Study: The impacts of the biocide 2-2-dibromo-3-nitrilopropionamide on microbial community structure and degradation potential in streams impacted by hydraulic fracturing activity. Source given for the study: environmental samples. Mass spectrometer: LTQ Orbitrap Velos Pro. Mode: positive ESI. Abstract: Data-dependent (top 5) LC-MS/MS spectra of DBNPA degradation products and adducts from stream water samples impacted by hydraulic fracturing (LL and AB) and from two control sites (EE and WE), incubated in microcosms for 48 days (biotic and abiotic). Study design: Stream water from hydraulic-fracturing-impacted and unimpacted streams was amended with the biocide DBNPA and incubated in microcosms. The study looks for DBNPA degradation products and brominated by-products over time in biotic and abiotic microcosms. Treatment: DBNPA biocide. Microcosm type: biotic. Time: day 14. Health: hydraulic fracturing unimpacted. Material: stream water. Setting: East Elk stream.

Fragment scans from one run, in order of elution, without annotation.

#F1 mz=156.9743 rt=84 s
mz,intensity
94.9656,16
112.9763,4
120.0237,28
122.9718,3
126.9555,3
138.0341,2
138.9638,100
139.1120,1
140.1070,1
156.9744,87

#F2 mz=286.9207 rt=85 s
mz,intensity
105.9347,3
120.0236,100
124.9999,3
138.0341,4
160.9765,2
177.0676,50
186.9923,4
222.9691,9
224.8328,2
224.9660,19
242.9569,4
245.8946,32
260.9673,5
263.9052,14
268.9105,79
269.1455,2
278.1430,8
286.9211,97

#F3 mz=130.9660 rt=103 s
mz,intensity
71.9287,1
86.0181,3
89.9400,3
98.0477,1
112.9560,100
120.0238,100
130.9666,55

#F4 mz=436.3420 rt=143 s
mz,intensity
120.0237,11
209.1648,19
210.1491,14
210.1681,14
211.1526,9
226.1915,41
227.1948,26
244.1831,3
263.7869,3
283.7259,3
322.9176,5
324.9150,4
335.2461,4
336.2279,61
337.2316,100
391.2841,17
417.3214,12
418.3256,43

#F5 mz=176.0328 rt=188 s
mz,intensity
56.9161,1
119.9752,1
119.9953,2
120.0236,21
136.0056,2
146.0349,100
148.0184,1
148.0394,4
164.0454,34
174.0410,79

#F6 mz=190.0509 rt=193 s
mz,intensity
73.8958,3
110.0867,2
112.0917,2
116.9624,3
120.0237,30
129.1022,5
130.1055,8
138.0345,5
144.9931,100
146.0416,5
146.0462,9
162.0537,8
163.0040,4
174.0173,27

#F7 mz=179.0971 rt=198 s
mz,intensity
73.9428,6
79.9859,5
86.0188,6
93.9236,6
117.9954,6
119.9952,11
120.0236,100
122.1271,5
135.0871,10
136.0052,10
137.0822,32
151.0816,7
157.8854,6
161.0956,8
162.0504,25
166.7964,6
177.0818,12

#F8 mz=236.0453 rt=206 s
mz,intensity
91.9046,6
120.0236,100
132.8962,6
136.0057,8
146.0060,6
165.0132,6
169.1394,6
180.1095,10
183.1814,7
187.2076,7
206.9168,37
217.2561,7
218.0062,10
224.9267,16

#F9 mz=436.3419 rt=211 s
mz,intensity
120.0235,21
209.1649,19
210.1487,15
210.1681,11
211.1520,9
226.1915,44
227.1948,28
228.1604,3
322.9156,3
324.9135,3
326.2806,4
335.2454,4
336.2281,75
337.2315,100
375.8383,5
391.2846,14
417.3220,18
418.3256,38

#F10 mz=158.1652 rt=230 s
mz,intensity
106.9920,7
112.0758,2
112.1123,2
113.0597,10
114.0493,1
114.0914,36
116.9763,5
120.0236,5
140.1070,100
141.1387,1

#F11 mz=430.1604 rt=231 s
mz,intensity
120.0237,40
208.9533,19
210.9511,11
318.9219,35
319.9252,12
320.9193,76
328.4089,5
341.0180,26
342.0175,83
359.0285,7
360.0298,28
360.1959,6
368.0774,12
381.9265,6
385.1031,100
392.3980,5
413.0774,17
417.7893,5

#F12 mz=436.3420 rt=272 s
mz,intensity
131.1720,4
149.0226,5
209.1649,10
210.1494,9
210.1687,6
219.7611,6
226.1914,22
227.1953,15
270.8475,5
324.9145,7
336.2279,31
337.2322,52
339.0517,5
362.1418,5
391.2029,6
391.2845,100
417.3215,7
418.3254,23

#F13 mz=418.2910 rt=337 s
mz,intensity
175.0631,21
202.0504,12
277.8995,7
286.1449,7
319.8828,35
320.8773,8
338.0671,16
339.0732,11
356.0767,15
366.0639,9
368.0767,100
373.0755,22
373.1112,14
384.0712,15
385.0806,11
400.0826,30
401.0762,52
404.3012,7

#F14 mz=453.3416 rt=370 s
mz,intensity
209.1651,13
210.1491,3
210.1685,4
211.1523,1
226.1917,4
227.1949,2
326.2806,1
336.2284,8
337.2318,6
343.3068,1
417.3234,1
418.3260,2
435.3334,24
436.3369,100

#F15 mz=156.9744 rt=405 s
mz,intensity
115.9641,2
120.0236,60
138.0342,6
138.9638,100
144.9613,1
156.9744,90

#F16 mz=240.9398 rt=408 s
mz,intensity
120.0236,43
138.0342,5
145.0188,1
170.0223,1
172.0297,2
186.0455,2
190.0404,1
194.9168,2
197.0672,1
212.9274,6
214.0405,6
222.9294,100
223.0467,2
223.8672,1
224.0302,2
224.9751,1
231.9286,1
240.9400,82

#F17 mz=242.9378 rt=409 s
mz,intensity
120.0236,33
138.0342,5
172.0298,4
187.0295,1
199.9899,1
213.0689,1
215.0358,2
222.9963,1
224.9272,100
224.9925,1
233.9263,1
242.9378,83

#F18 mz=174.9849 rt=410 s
mz,intensity
117.9596,2
118.0080,15
120.0236,100
131.0032,2
133.9545,2
134.0028,1
135.0344,1
136.0186,8
138.0342,11
147.0345,2
151.9651,1
156.9696,3
157.0074,1
157.0189,9
161.9607,1

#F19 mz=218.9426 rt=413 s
mz,intensity
120.0236,90
138.0342,9
159.0347,1
160.0185,2
161.0138,1
173.0136,1
173.0581,1
175.0295,4
177.8797,1
191.0246,2
191.9903,1
200.0248,7
200.9197,34
200.9321,62
201.0085,4
201.9647,2
209.9713,3
218.9427,100

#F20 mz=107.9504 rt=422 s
mz,intensity
54.9286,2
58.0647,2
64.9826,1
78.9970,59
85.0397,1
86.0367,1
89.9399,100
91.0542,2
97.0076,8
98.0015,1
100.9121,1
107.9504,2

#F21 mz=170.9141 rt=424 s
mz,intensity
73.0396,2
120.0237,100
129.9585,2
130.0079,1
138.0342,5
139.0131,1
142.9107,3
143.1182,2
152.8633,10
152.9035,9
155.9738,1
165.9593,1
170.9141,49

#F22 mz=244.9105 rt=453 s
mz,intensity
85.0760,15
120.0237,14
163.9944,93
165.9923,100
172.9883,2
190.9989,2
200.9832,3
224.9852,9
226.9230,17
226.9889,3
227.8841,7
227.9727,2
242.9959,2

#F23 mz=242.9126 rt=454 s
mz,intensity
85.0760,7
120.0237,11
163.9944,96
172.0179,1
172.0299,1
224.9270,100
224.9930,4
225.8629,1
225.8861,3
225.9774,5
238.9725,1

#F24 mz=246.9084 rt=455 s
mz,intensity
85.0760,6
120.0237,13
164.9977,2
165.9923,100
166.9957,3
228.9271,7
229.8822,4
230.0434,7

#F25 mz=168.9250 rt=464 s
mz,intensity
74.0236,3
119.9511,2
120.0237,100
123.9478,3
129.0021,4
137.9528,4
138.0340,4
138.9521,6
140.9529,39
141.0660,7
146.9582,3
150.9143,8
158.9635,35
159.9285,2
159.9480,10
159.9602,6
160.9469,4
168.9250,71

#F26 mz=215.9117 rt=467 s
mz,intensity
120.0237,100
138.0342,8
144.0347,6
145.0189,7
171.9303,7
172.0298,80
185.0839,7
187.0866,34
188.0705,15
188.0898,9
190.0403,10
196.9299,14
197.9011,16
198.0091,9
198.0549,13
198.9564,39
212.9304,4
215.9117,8

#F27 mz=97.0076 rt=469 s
mz,intensity
60.9864,3
78.9970,100
97.0076,9

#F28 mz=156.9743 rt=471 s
mz,intensity
89.9639,1
94.9656,6
111.9843,2
112.9765,2
113.9637,6
114.9589,2
115.9640,1
119.9507,1
120.0237,39
122.9718,2
138.0342,2
138.9639,100
139.1232,1
140.1070,5
156.9744,91

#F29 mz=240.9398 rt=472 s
mz,intensity
120.0237,17
170.0224,2
171.9219,8
180.0404,3
194.9168,2
196.9171,5
197.0670,6
197.9255,1
197.9743,2
212.9274,5
214.0482,2
220.9193,7
222.9294,100
223.0461,5
223.8676,3
224.0304,3
238.9298,7
240.9401,83

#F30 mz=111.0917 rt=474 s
mz,intensity
51.5970,9
57.1251,9
61.7389,9
66.8713,10
69.7978,10
70.0066,7
72.7486,9
87.4744,8
87.5658,9
89.7270,9
90.8194,9
94.3836,9
94.7826,8
96.7183,9
97.9679,9
99.5018,11
99.5122,34
101.5564,100

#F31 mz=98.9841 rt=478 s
mz,intensity
51.8985,17
54.9128,17
59.9146,17
60.0428,14
80.9926,100
81.0450,39
86.9512,19
89.9322,19

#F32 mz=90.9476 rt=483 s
mz,intensity
67.9932,20
72.9369,27
78.9989,100
79.9966,39
84.0577,19
88.0044,64

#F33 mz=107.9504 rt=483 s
mz,intensity
78.9970,11
79.0542,1
88.9321,1
89.9398,100
91.0541,1
93.0698,1
107.9503,2

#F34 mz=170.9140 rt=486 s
mz,intensity
120.0236,24
129.9585,1
138.0344,1
139.0137,1
142.0749,1
148.9619,1
151.8960,1
152.8633,5
152.9034,15
155.9741,1
157.9651,1
170.9141,100

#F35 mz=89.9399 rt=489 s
mz,intensity
64.9036,11
67.9767,12
68.9470,12
68.9935,28
72.0808,17
75.0145,13
77.9987,100
78.9988,58
82.9965,67
83.9967,28
87.0040,75
88.0043,60

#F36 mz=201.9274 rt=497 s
mz,intensity
94.0651,3
108.0444,100
109.0478,2
120.0236,20
129.9823,2
156.9480,1
158.9637,1
174.0335,5
184.0757,10
191.9246,10
192.0438,1
192.9221,11
201.9275,52

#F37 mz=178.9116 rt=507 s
mz,intensity
119.0856,1
120.0236,14
137.0822,1
161.0593,1
161.0960,1
169.9057,5
178.9115,100

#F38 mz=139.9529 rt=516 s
mz,intensity
58.0289,2
83.9244,2
95.9734,11
98.9613,27
98.9977,4
101.0343,3
105.9347,2
108.0030,8
113.0710,2
116.9718,8
119.9513,2
120.0236,100
121.9714,4
122.0713,4
122.0964,16
122.9263,5
126.9675,12
138.0341,4

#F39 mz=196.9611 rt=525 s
mz,intensity
98.9841,7
120.0236,100
152.0708,2
153.9106,2
158.9637,2
166.9015,2
168.9192,6
169.9061,4
170.0218,4
170.9140,6
170.9327,8
177.9206,3
178.9095,7
180.0404,20
180.9097,5
180.9281,5
184.9120,4
187.9170,2

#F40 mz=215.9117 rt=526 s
mz,intensity
120.0236,100
136.9473,3
172.0297,14
174.9560,3
187.0863,3
188.0708,3
188.0895,3
190.0405,2
196.9299,3
197.8548,16
197.9011,46
197.9718,4
198.0088,3
198.0550,4
198.9565,4
200.0945,3
203.9244,4
215.9117,24

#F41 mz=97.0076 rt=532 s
mz,intensity
60.9865,3
78.9970,100
97.0076,11

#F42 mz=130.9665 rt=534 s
mz,intensity
66.9701,1
86.0181,2
89.0580,1
89.9397,3
106.1366,1
107.8472,1
112.9559,100
120.0236,71
121.0047,2
121.9263,1
123.9456,1
128.1422,1
130.9665,51

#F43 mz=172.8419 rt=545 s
mz,intensity
83.0490,4
101.0597,3
111.0441,25
120.0236,68
126.9716,6
129.0241,15
131.0855,2
131.9505,23
131.9868,2
142.9666,4
145.0191,6
145.1017,2
149.9608,6
154.8612,18
154.9688,3
155.0033,4
155.0703,100
163.0293,3

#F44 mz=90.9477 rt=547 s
mz,intensity
52.0092,15
52.9883,11
59.9438,12
72.9370,33
78.9989,99
79.9968,23
80.9620,14
83.9968,50
88.0042,100
89.0016,17

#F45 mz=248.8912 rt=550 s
mz,intensity
120.0236,50
169.9305,4
207.9114,10
208.9104,10
221.9742,4
227.8892,8
228.8870,26
229.8730,48
230.8734,25
230.9225,3
231.8620,58
236.8949,22
237.8924,100
239.8724,7
242.8892,6
245.8999,5
246.8976,23
248.8929,22

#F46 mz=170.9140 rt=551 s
mz,intensity
71.0094,1
80.9713,1
83.0620,1
86.8699,1
89.9426,1
113.9011,1
113.9634,1
120.0236,33
129.9584,1
143.0863,1
146.0699,1
147.9691,1
151.8959,2
152.8634,1
152.9035,17
170.9141,100

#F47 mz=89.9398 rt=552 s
mz,intensity
54.8922,9
69.0355,9
77.9987,100
78.9988,58
82.9965,54
83.9968,14
86.9563,9
87.0039,49
88.0043,56

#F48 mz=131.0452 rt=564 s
mz,intensity
57.9918,1
66.0733,1
89.0161,1
89.9398,2
96.1220,1
112.9559,100
120.0237,79
123.9449,2
125.0854,1

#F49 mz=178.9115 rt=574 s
mz,intensity
119.0857,1
120.0236,7
147.9576,1
148.9577,1
160.9000,1
161.0962,1
169.9058,5
178.9115,100

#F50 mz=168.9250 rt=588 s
mz,intensity
120.0236,100
123.0804,3
123.1167,4
125.9737,21
127.0391,9
134.9590,3
136.0633,10
138.0341,5
140.9529,36
141.0659,11
150.9081,7
150.9147,8
151.0496,3
151.0754,7
151.0869,4
151.1114,5
158.9635,34
168.9248,80

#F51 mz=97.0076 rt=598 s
mz,intensity
59.9784,1
60.9865,3
68.9453,1
78.9970,100
97.0076,11

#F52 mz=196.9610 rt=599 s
mz,intensity
98.9842,15
120.0236,100
141.0908,4
152.0707,4
152.9241,5
153.0243,5
168.9190,15
169.0186,4
169.9062,9
170.0029,18
170.9142,18
170.9329,17
178.9093,12
180.0402,29
180.9095,12
180.9284,9
184.9118,5
188.0134,5

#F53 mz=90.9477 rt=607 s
mz,intensity
50.0640,19
54.0858,20
58.8965,18
63.9848,25
72.9370,43
78.9989,68
79.9967,30
83.9967,33
88.0043,100

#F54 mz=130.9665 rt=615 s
mz,intensity
89.9397,4
112.9558,100
119.9511,2
120.0236,38
130.9665,55

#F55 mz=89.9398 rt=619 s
mz,intensity
77.9987,100
78.9989,27
82.9964,68
85.9237,10
87.0040,35
88.0041,16

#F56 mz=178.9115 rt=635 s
mz,intensity
119.0856,1
120.0236,7
137.0823,1
160.9407,1
160.9708,1
161.0595,1
161.0962,1
169.9058,5
178.9115,100

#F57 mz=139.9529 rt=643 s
mz,intensity
95.9734,17
96.0557,4
98.9613,23
98.9974,5
108.0031,8
111.0801,4
113.0707,4
116.9721,8
120.0236,100
121.1011,4
121.9185,7
121.9716,4
122.0325,3
122.0714,4
122.9265,4
123.0555,5
126.9675,14
130.1577,3

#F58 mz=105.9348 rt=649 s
mz,intensity
51.9634,12
53.0422,14
64.0238,17
73.9449,25
76.0408,13
76.9184,13
78.0245,12
82.0415,14
87.9445,100
99.9049,13
100.0840,12

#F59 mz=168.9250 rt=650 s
mz,intensity
119.9508,4
120.0237,94
123.0801,5
125.9736,61
127.0389,7
135.0552,4
136.0633,19
139.9527,7
140.0701,4
140.9529,24
141.0658,8
150.9084,5
150.9148,9
151.0754,7
151.8949,5
152.0582,4
158.9635,24
168.9249,100

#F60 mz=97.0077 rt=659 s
mz,intensity
60.9865,2
65.0107,2
67.0869,2
78.9970,100
79.0540,2
80.9714,2
97.0076,10

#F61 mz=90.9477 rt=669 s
mz,intensity
60.0764,29
69.0406,30
72.9371,72
77.0842,29
78.0727,33
78.9990,72
83.9969,48
88.0042,100

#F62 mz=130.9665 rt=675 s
mz,intensity
51.0778,1
67.9869,1
87.0615,1
87.9602,1
89.9400,2
96.0365,1
96.9351,1
98.0473,2
105.9351,2
112.9559,100
120.0237,31
122.0640,1
123.9470,1
129.0101,1
130.9665,56

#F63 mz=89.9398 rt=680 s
mz,intensity
66.9259,15
68.9933,28
77.9812,16
77.9987,100
80.9714,28
82.9965,92
83.9968,20
85.0491,19
87.0040,92
88.0043,23

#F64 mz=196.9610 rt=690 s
mz,intensity
98.9841,50
120.0237,100
123.0799,8
125.8610,9
141.0913,13
144.9981,8
154.0615,12
168.9189,28
169.9065,19
170.9143,34
170.9325,51
178.9093,45
179.0691,11
180.0405,92
180.9093,17
180.9283,35
184.9115,20
187.9171,12

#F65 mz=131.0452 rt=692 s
mz,intensity
69.9240,1
71.0325,1
77.9904,1
83.9371,1
86.0369,1
89.9399,5
98.0477,2
105.9350,2
112.9559,100
115.0391,1
119.9502,1
120.0236,37
124.9419,1
127.9666,1

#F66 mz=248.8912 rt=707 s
mz,intensity
120.0237,41
169.9296,5
207.8696,2
218.7461,2
227.8892,7
228.8869,15
229.0054,3
229.8732,75
230.0173,2
230.8733,28
231.8621,100
236.8947,17
237.8925,65
239.8723,5
242.8897,4
245.9000,5
246.8977,17
248.8929,33

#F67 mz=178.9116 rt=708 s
mz,intensity
119.0855,1
120.0237,6
121.0649,1
123.0443,1
137.0821,1
160.8998,1
160.9710,1
161.0597,1
161.0962,2
169.9059,5
178.9115,100

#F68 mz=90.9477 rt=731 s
mz,intensity
50.9120,30
51.9269,36
54.0729,43
63.9902,34
72.9371,86
78.9988,100

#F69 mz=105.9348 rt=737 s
mz,intensity
52.0729,12
53.0198,11
64.0274,14
66.0309,12
73.9449,20
83.0621,11
87.9445,100
99.1371,13
105.9350,23

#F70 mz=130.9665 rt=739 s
mz,intensity
68.0567,1
70.0611,1
71.9263,1
86.0181,1
89.9396,2
90.0547,1
112.9559,100
113.0349,2
120.0236,27
130.9665,54

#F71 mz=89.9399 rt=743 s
mz,intensity
52.9356,11
68.9934,23
71.0552,10
73.0042,12
77.9987,100
82.9965,46
87.0041,34

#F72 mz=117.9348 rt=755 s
mz,intensity
53.0206,38
55.9344,98
73.9449,100
75.9607,45
78.8724,36
101.0475,47

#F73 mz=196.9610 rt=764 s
mz,intensity
80.0216,6
80.9712,9
98.9841,41
120.0236,100
123.0804,8
166.9013,9
167.1311,6
168.9190,21
169.9056,11
170.9144,21
170.9327,33
178.9094,39
179.1066,7
179.9281,10
180.0405,68
180.9100,14
180.9284,32
184.9120,13

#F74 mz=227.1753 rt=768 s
mz,intensity
56.0560,2
66.8939,2
81.9949,2
92.9095,2
100.1123,4
101.1155,4
110.9112,2
117.1392,3
120.0236,46
126.8975,2
140.8170,2
151.9939,2
166.1665,2
169.9301,11
181.0231,2
184.8763,2
209.9250,8
210.1682,100
